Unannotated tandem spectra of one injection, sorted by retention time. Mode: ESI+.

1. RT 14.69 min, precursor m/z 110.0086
intense, above 30% of base peak:
99.948 86.993 72.937 68.982 56.965 67.935 90.948 96.989 105.004 82.981
moderate, 10-30%:
58.961 92.049 66.019 82.016 82.065 88.991 102.957 97.953 69.984 87.005 98.952 80.992 81.938 100.944 67.045 93.056 86.006 95.023 106.065 98.977 65.039 68.951
faint, below 10%:
95.014

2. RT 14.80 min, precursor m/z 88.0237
intense, above 30% of base peak:
72.937 56.964 70.064 82.980 81.938 55.981 55.933
moderate, 10-30%:
69.055 68.050 72.045 71.068 82.960 71.990
faint, below 10%:
56.933

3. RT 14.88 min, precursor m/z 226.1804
intense, above 30% of base peak:
84.959 97.969 207.056 114.972 179.061 119.950 184.100 143.017 141.958
moderate, 10-30%:
101.951 135.946 145.930 97.992 86.096 95.085 128.938 124.967 163.938 81.069 183.073 128.949 124.113 186.953 171.093 129.947 176.981 208.058 113.964 117.978 83.085
faint, below 10%:
182.903 67.052 139.109 175.998 97.064 159.050

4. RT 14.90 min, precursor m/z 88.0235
intense, above 30% of base peak:
56.965 72.938 70.065 55.981
moderate, 10-30%:
55.935 60.987 65.965 68.963 81.938 73.028 65.038 71.941 78.000
faint, below 10%:
60.973

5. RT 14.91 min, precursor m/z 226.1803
intense, above 30% of base peak:
84.960 207.055 97.969 101.950 114.972 163.940 129.947 143.996 119.951 131.003 118.944
moderate, 10-30%:
182.904 141.959 124.968 207.092 116.002 91.054 179.060 121.101 149.013 145.929 86.096 181.097 194.042 128.938 136.954 191.036 162.009 112.992 117.935 139.068 196.917 208.059 83.086 169.067
faint, below 10%:
175.979

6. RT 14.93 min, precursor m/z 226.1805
intense, above 30% of base peak:
84.960 97.969 114.971
moderate, 10-30%:
101.950 119.952 163.940 131.002 113.963 179.060 207.056 136.952 129.946 86.097 124.967 143.997 145.929 181.950 135.946 133.036 55.935 141.959 156.974 208.059 184.967 83.085 112.990 192.043 117.932
faint, below 10%:
97.992 113.986 73.946 134.943 58.960 121.949 164.026 180.070

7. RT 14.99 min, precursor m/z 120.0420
intense, above 30% of base peak:
92.050 65.039
moderate, 10-30%:
78.984 120.045 72.081
faint, below 10%:
96.995 93.053 66.042 110.061

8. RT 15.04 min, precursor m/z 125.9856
intense, above 30% of base peak:
84.960
moderate, 10-30%:
124.076 96.081
faint, below 10%:
80.050 102.970 56.965 79.054 100.024 78.033 124.039

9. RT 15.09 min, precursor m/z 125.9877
intense, above 30% of base peak:
84.960
moderate, 10-30%:
96.081 124.076
faint, below 10%:
80.050 102.971 124.039 56.964 81.057 110.975 79.054 68.050 96.045

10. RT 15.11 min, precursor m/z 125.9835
intense, above 30% of base peak:
84.960
moderate, 10-30%:
96.081 124.075
faint, below 10%:
56.965 124.039 80.050 81.057 78.034

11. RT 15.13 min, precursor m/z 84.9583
intense, above 30% of base peak:
84.960 56.964
moderate, 10-30%:
70.065 83.014 75.010 82.030 72.937 55.982 80.992 59.036 62.982 82.980 78.998
faint, below 10%:
60.986 66.986

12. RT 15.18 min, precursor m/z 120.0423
intense, above 30% of base peak:
92.050 65.038
moderate, 10-30%:
78.985 120.044 72.081
faint, below 10%:
96.995 93.053

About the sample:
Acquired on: maXis
This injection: run type: blank
Title: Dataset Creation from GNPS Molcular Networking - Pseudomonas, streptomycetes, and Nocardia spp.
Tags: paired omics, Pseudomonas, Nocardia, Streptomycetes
